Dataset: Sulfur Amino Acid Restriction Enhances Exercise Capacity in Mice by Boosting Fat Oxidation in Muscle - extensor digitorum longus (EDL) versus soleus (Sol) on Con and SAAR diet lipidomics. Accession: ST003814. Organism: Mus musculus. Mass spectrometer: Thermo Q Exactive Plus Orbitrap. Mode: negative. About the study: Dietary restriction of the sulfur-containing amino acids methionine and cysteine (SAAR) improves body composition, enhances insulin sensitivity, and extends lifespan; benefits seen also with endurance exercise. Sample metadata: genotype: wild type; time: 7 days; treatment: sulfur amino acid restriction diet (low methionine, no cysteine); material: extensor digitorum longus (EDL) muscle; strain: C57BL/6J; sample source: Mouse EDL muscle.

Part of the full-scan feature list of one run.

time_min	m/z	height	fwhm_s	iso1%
14.24	672.497	6.5e5	14	48
14.24	507.477	1.5e5	29	-
14.24	684.597	1.2e5	12	-
14.24	763.680	1.2e5	18	-
14.26	758.512	4.8e5	14	-
14.26	695.632	3.3e5	35	-
14.26	846.526	2.9e5	10	38
14.26	559.437	2.5e5	14	-
14.26	776.622	1.9e5	15	-
14.26	620.525	1.7e5	15	-
14.26	920.556	1.6e5	10	-
14.26	421.330	1.4e5	6	-
14.28	533.421	1.2e6	10	29
14.28	800.581	1.1e6	14	51
14.28	593.442	9.0e5	18	39
14.28	804.294	8.9e5	11	31
14.28	589.557	2.8e5	21	38
14.28	291.160	1.8e5	11	-
14.28	734.512	1.7e5	24	-
14.28	607.603	1.6e5	12	-
14.28	247.170	1.3e5	8	-
14.31	915.598	4.6e5	12	-
14.31	707.656	1.5e5	17	-
14.31	904.607	1.4e5	10	-
14.33	590.286	1.2e6	11	30
14.33	969.609	1.5e5	8	-
14.35	744.555	1.1e6	22	51
14.35	587.385	4.8e5	8	35
14.35	481.426	3.1e5	25	-
14.35	563.541	2.9e5	19	38
14.35	730.616	2.1e5	21	-
14.35	635.561	1.6e5	8	-
14.35	627.443	1.2e5	24	-
14.38	821.564	6.3e5	18	45
14.38	365.342	4.6e5	14	24
14.38	563.468	3.7e5	10	32
14.38	630.462	2.5e5	21	-
14.38	836.541	1.7e5	25	-
14.38	793.693	1.5e5	8	-
14.38	817.633	1.4e5	14	-
14.38	662.968	1.2e5	33	-
14.38	793.548	1.2e5	7	-
14.40	874.595	7.1e5	12	61
14.40	690.509	6.9e5	15	58
14.40	826.591	3.9e5	21	67
14.40	635.600	3.9e5	10	39
14.40	680.317	3.5e5	11	35
14.40	719.653	2.9e5	21	-
14.40	683.596	2.8e5	7	-
14.40	775.615	2.6e5	15	-
14.40	639.483	2.5e5	8	-
14.40	479.446	1.8e5	17	-
14.40	567.499	1.6e5	18	-
14.40	675.629	1.5e5	17	-
14.40	699.169	1.3e5	10	-
14.40	709.643	1.3e5	24	-
14.40	625.540	1.2e5	14	-
14.40	640.554	1.1e5	10	-
14.42	803.629	1.1e6	18	54
14.42	550.390	6.2e5	10	46
14.42	786.612	4.7e5	12	80
14.42	881.606	4.3e5	22	-
14.42	395.244	2.8e5	15	-
14.42	213.149	1.8e5	24	-
14.42	725.640	1.8e5	15	-
14.42	793.629	1.5e5	10	-
14.42	573.509	1.2e5	18	-
14.44	806.593	7.8e5	24	-
14.44	273.134	4.7e5	11	-
14.44	381.229	4.4e5	11	-
14.44	840.623	2.6e5	12	-
14.44	749.668	2.0e5	19	76
14.44	595.542	1.2e5	32	-
14.44	302.987	1.2e5	19	-
14.44	698.179	1.1e5	6	-
14.47	223.028	3.2e5	10	-
14.47	824.625	2.0e5	35	-
14.47	441.250	1.9e5	10	-
14.47	254.986	1.7e5	6	-
14.47	817.308	1.5e5	17	-
14.47	846.436	1.3e5	6	-
14.47	537.325	1.2e5	8	-
14.49	809.510	3.9e5	11	63
14.49	591.463	1.5e5	15	-
14.49	442.405	1.4e5	6	-
14.51	852.610	7.2e5	17	45
14.51	745.882	6.8e5	11	-
14.51	473.282	5.9e5	15	29
14.51	728.522	5.7e5	12	49
14.51	449.254	5.3e5	15	35
14.51	807.597	3.9e5	21	-
14.51	439.379	3.5e5	12	15
14.51	269.248	3.3e5	15	-
14.51	697.172	2.9e5	14	-
14.51	755.472	2.2e5	12	-
14.51	313.217	2.1e5	30	-
14.51	728.354	1.7e5	7	-
14.51	257.239	1.7e5	6	-
14.51	459.230	1.7e5	8	-
14.51	616.444	1.6e5	7	-
14.51	858.525	1.6e5	14	-
14.51	257.139	1.4e5	11	-
14.51	255.196	1.4e5	19	-
14.51	676.984	1.3e5	19	-
14.51	337.205	1.3e5	8	-
14.51	919.628	1.2e5	18	-
14.54	704.299	1.1e6	11	32
14.54	752.523	1.0e6	11	45
14.54	914.531	9.4e5	10	51
14.54	864.554	8.8e5	10	56
14.54	718.915	8.7e5	11	29
14.54	220.147	6.4e5	14	-
14.54	942.566	6.4e5	10	45
14.54	423.027	5.7e5	11	-
14.54	747.186	5.2e5	11	-
14.54	629.459	5.2e5	21	-
14.54	605.587	5.1e5	10	-
14.54	718.949	4.8e5	12	-
14.54	503.264	4.0e5	7	20
14.54	227.201	4.0e5	17	-
14.54	691.664	3.9e5	11	49
14.54	309.174	3.7e5	11	-
14.54	856.607	3.5e5	12	60
14.54	862.595	3.4e5	19	53
14.54	780.332	3.4e5	10	48
14.54	598.274	3.3e5	10	-
14.54	701.615	3.3e5	39	48
14.54	279.164	3.1e5	8	-
14.54	282.252	2.9e5	36	-
14.54	578.268	2.6e5	8	-
14.54	658.294	2.6e5	11	-
14.54	477.249	2.2e5	6	-
14.54	975.494	2.1e5	14	-
14.54	285.271	2.1e5	12	-
14.54	603.440	2.0e5	10	-
14.54	719.615	1.7e5	12	-
14.54	245.103	1.7e5	11	-
14.54	213.077	1.5e5	11	-
14.54	321.210	1.5e5	12	-
14.54	679.981	1.4e5	15	-
14.54	659.547	1.4e5	10	-
14.54	239.129	1.3e5	15	-
14.54	281.176	1.3e5	11	-
14.54	452.094	1.3e5	8	-
14.56	802.538	8.0e5	14	67
14.56	699.620	7.5e5	55	-
14.56	820.561	4.7e5	15	-
14.56	411.384	3.5e5	15	37
14.56	927.615	3.0e5	18	43
14.56	638.287	2.3e5	8	-
14.56	294.179	2.2e5	10	-
14.56	467.410	2.1e5	14	-
14.56	353.200	2.1e5	10	-
14.56	397.225	1.6e5	10	-
14.56	495.478	1.6e5	11	-
14.56	663.969	1.6e5	36	-
14.58	236.105	3.5e5	25	-
14.58	843.822	2.3e5	12	-
14.58	215.092	2.2e5	18	-
14.58	249.149	2.2e5	11	-
14.58	847.579	2.2e5	18	-
14.58	259.118	1.6e5	10	-
14.58	547.473	1.6e5	10	-
14.58	625.425	1.2e5	10	-
14.61	572.481	8.9e5	11	50
14.61	870.564	4.6e5	12	39
14.61	606.590	2.2e5	11	-
14.63	777.584	6.6e5	15	-
14.63	926.608	5.7e5	18	-
14.63	895.579	2.9e5	14	77
14.63	600.504	2.5e5	15	-
14.63	855.534	1.8e5	10	-
14.63	227.092	1.5e5	11	-
14.63	231.087	1.4e5	8	-
14.63	749.667	1.4e5	12	-
14.63	277.144	1.1e5	17	-
14.65	891.754	5.7e5	12	-
14.65	536.504	5.1e5	14	39
14.65	721.671	4.2e5	17	57
14.65	771.841	3.3e5	12	52
14.65	686.514	2.4e5	8	-
14.68	550.390	6.5e5	11	42
14.68	770.569	3.8e5	11	42
14.68	454.398	2.0e5	10	-
14.68	486.055	1.4e5	8	-
14.70	561.326	3.9e5	11	-
14.70	562.455	2.2e5	12	-
14.70	454.369	1.4e5	7	-
14.70	650.497	1.4e5	8	-
14.70	855.594	1.3e5	11	-
14.72	449.436	4.9e5	12	40
14.72	950.608	4.6e5	19	52
14.72	649.614	2.0e5	17	57
14.72	521.494	1.4e5	21	-
14.72	640.553	1.4e5	10	-
14.72	666.962	1.2e5	14	-
14.74	535.356	8.9e5	14	37
14.74	453.395	6.9e5	12	-
14.74	802.594	5.8e5	14	-
14.74	381.228	4.8e5	8	12
14.74	778.596	4.8e5	51	72
14.74	918.622	4.6e5	11	45
14.74	437.378	3.9e5	26	40
14.74	689.647	2.7e5	25	-
14.74	679.589	1.2e5	15	-
14.77	840.552	8.7e5	15	45
14.77	621.474	6.4e5	11	43
14.77	369.301	6.4e5	10	24
14.77	797.602	3.6e5	44	-
14.77	814.601	3.6e5	44	-
14.77	441.250	2.4e5	8	-
14.77	700.604	2.0e5	14	-
14.77	523.509	1.8e5	10	-
14.77	804.292	1.6e5	29	-
14.77	643.550	1.3e5	7	-
14.77	752.696	1.2e5	12	-
14.79	772.666	5.7e5	42	-
14.79	890.639	3.6e5	10	69
14.79	671.574	3.3e5	8	36
14.79	551.341	2.9e5	15	44
14.79	683.594	2.5e5	14	-
14.79	460.330	1.9e5	42	-
14.79	587.526	1.7e5	24	-
14.79	527.504	1.4e5	8	-
14.79	665.966	1.4e5	25	-
14.81	720.355	6.2e5	11	29
14.81	858.564	5.1e5	12	-
14.81	819.568	3.6e5	14	-
14.81	803.600	2.5e5	17	-
14.81	787.620	1.6e5	42	-
14.81	758.965	1.5e5	8	-
14.81	807.705	1.2e5	17	-
14.81	637.469	1.2e5	7	-
14.84	818.646	6.5e5	22	-
14.84	805.615	5.1e5	17	27
14.84	975.715	3.3e5	17	67
14.84	707.655	3.3e5	15	68
14.84	966.419	2.4e5	12	85
14.84	747.686	1.8e5	15	-
14.84	705.677	1.7e5	12	-
14.84	597.473	1.7e5	14	-
14.84	981.766	1.2e5	10	-
14.86	890.465	6.5e5	14	66
14.86	619.603	3.4e5	17	43
14.86	449.254	3.2e5	15	19
14.86	968.419	2.9e5	12	-
14.86	799.690	2.3e5	12	53
14.86	962.418	1.8e5	12	-
14.86	627.303	1.5e5	10	-
14.86	647.488	1.2e5	7	-
14.88	853.534	1.1e6	17	56
14.88	771.662	1.0e6	46	-
14.88	220.147	5.3e5	15	-
14.88	845.460	3.4e5	11	76
14.88	723.505	3.2e5	11	-
14.88	798.545	2.4e5	19	57
14.88	608.526	1.8e5	14	-
14.88	949.765	1.2e5	32	-
14.88	815.600	1.2e5	18	-
14.91	790.828	1.0e6	15	-
14.91	804.611	7.3e5	21	-
14.91	525.415	4.0e5	8	-
14.91	531.441	2.5e5	8	-
14.91	700.355	1.9e5	10	64
14.91	673.336	1.6e5	7	-
14.91	539.242	1.1e5	8	-
14.93	674.513	5.6e5	18	46
14.93	503.265	4.8e5	11	32
14.93	792.276	3.8e5	7	-
14.93	965.420	1.9e5	12	-
14.93	829.535	1.9e5	12	66
14.93	690.648	1.5e5	26	-
14.95	555.535	5.4e5	12	40
14.95	775.616	4.5e5	25	-
14.95	598.542	4.2e5	14	37
14.95	562.456	3.3e5	10	-
14.95	463.452	3.2e5	14	-
14.95	765.860	2.7e5	12	53
14.95	757.647	1.9e5	32	-
14.95	789.574	1.8e5	10	-
14.95	767.203	1.8e5	8	-
14.95	930.537	1.7e5	12	-
14.95	313.165	1.2e5	14	-
14.98	762.634	9.0e5	21	-
14.98	716.604	8.3e5	17	-
14.98	728.355	4.2e5	10	37
14.98	736.531	3.4e5	12	-
14.98	223.028	2.4e5	12	-
14.98	515.389	2.3e5	19	-
14.98	803.615	2.0e5	26	-
14.98	758.957	1.9e5	14	65
14.98	737.667	1.9e5	7	-
14.98	798.605	1.7e5	46	-
14.98	795.590	1.4e5	12	-
15.00	645.541	9.6e5	10	42
15.00	618.523	6.0e5	10	37
15.00	582.547	4.1e5	11	31
15.00	713.290	2.7e5	11	-
15.00	834.614	2.6e5	11	-
15.00	732.332	2.5e5	10	-
15.00	529.447	1.9e5	6	-
15.00	751.693	1.9e5	40	57
15.00	493.462	1.8e5	28	-
15.00	696.539	1.4e5	6	-
15.00	888.513	1.3e5	19	-
15.02	848.541	7.1e5	12	60
15.02	603.572	4.6e5	11	44
15.02	806.590	4.4e5	11	63
15.02	866.568	3.5e5	11	50
15.02	824.540	2.5e5	11	46
15.02	686.271	2.4e5	8	-
15.02	549.525	1.6e5	25	-
15.02	509.494	1.4e5	17	-
15.02	580.396	1.3e5	32	-
15.04	830.635	9.9e5	12	54
15.04	703.661	9.4e5	12	43
15.04	671.490	6.4e5	8	45
15.04	535.522	4.4e5	11	33
15.04	730.538	3.4e5	10	49
15.04	770.615	3.1e5	10	48
15.04	529.426	1.8e5	8	-
15.04	696.635	1.8e5	29	-
15.04	848.497	1.2e5	11	-
15.04	954.544	1.2e5	8	-
15.07	571.497	1.1e6	11	44
15.07	550.521	7.7e5	11	34
15.07	695.505	5.7e5	10	54
15.07	581.527	3.3e5	11	-
15.07	818.593	3.2e5	19	59
15.07	786.543	2.2e5	12	-
15.07	710.504	2.1e5	8	-
15.07	828.613	1.8e5	14	-
15.07	697.588	1.7e5	21	-
15.07	793.278	1.6e5	25	-
15.07	902.610	1.6e5	6	-
15.07	664.514	1.5e5	6	-
15.07	898.557	1.5e5	7	-
15.07	841.578	1.3e5	15	-
15.07	541.520	1.3e5	29	-
15.07	951.714	1.1e5	8	-
15.09	876.612	1.1e6	12	60
15.09	586.497	1.1e6	12	39
15.09	623.490	7.4e5	15	46
15.09	782.531	5.6e5	11	-
15.09	808.279	4.3e5	14	37
15.09	835.298	3.8e5	15	35
15.09	796.562	2.5e5	12	-
15.09	976.624	2.5e5	11	57
15.09	777.696	2.2e5	29	-
15.09	751.577	2.1e5	29	-
15.09	577.447	1.7e5	15	-
15.09	952.628	1.5e5	10	-
15.11	874.556	9.8e5	29	55
15.11	843.658	8.9e5	15	52
15.11	858.624	7.9e5	12	54
15.11	882.622	6.1e5	11	51
15.11	493.250	6.0e5	11	38
15.11	509.457	5.0e5	26	-
15.11	649.455	3.8e5	11	57
15.11	749.614	2.1e5	40	-
15.11	818.307	2.0e5	14	-
15.11	857.592	1.5e5	35	-
15.11	763.267	1.2e5	30	-
15.14	878.626	6.0e5	17	54
15.14	631.604	2.1e5	22	55
15.14	852.611	2.0e5	18	-
15.14	854.626	1.8e5	21	-
15.14	681.641	1.3e5	7	-
15.16	599.318	1.0e6	10	47
15.16	822.578	8.9e5	12	53
15.16	626.337	7.2e5	11	45
15.16	493.265	5.6e5	11	35
15.16	467.410	4.8e5	19	29
15.16	849.596	4.1e5	11	59
15.16	562.918	3.6e5	12	-
15.16	645.345	2.2e5	8	61
15.16	693.387	2.0e5	7	-
15.16	850.556	2.0e5	14	-
15.16	563.911	1.9e5	8	-
15.16	677.334	1.8e5	8	-
15.16	649.650	1.5e5	12	-
15.16	659.550	1.3e5	19	-
15.16	872.684	1.3e5	8	-
15.16	819.744	1.2e5	29	-
15.16	702.617	1.2e5	7	-
15.18	928.625	1.2e6	12	59
15.18	842.568	4.3e5	14	-
15.18	780.513	3.3e5	8	47
15.18	605.588	3.2e5	21	40
15.18	819.653	2.8e5	37	-
15.18	696.612	2.2e5	10	-
15.18	617.457	1.9e5	11	-
15.18	291.160	1.7e5	8	-
15.18	247.170	1.6e5	7	-
15.18	951.676	1.6e5	14	-
15.18	669.596	1.3e5	12	-
15.18	249.149	1.3e5	21	-
15.18	998.766	1.3e5	33	-
15.21	622.477	5.7e5	18	-
15.21	683.195	5.2e5	12	38
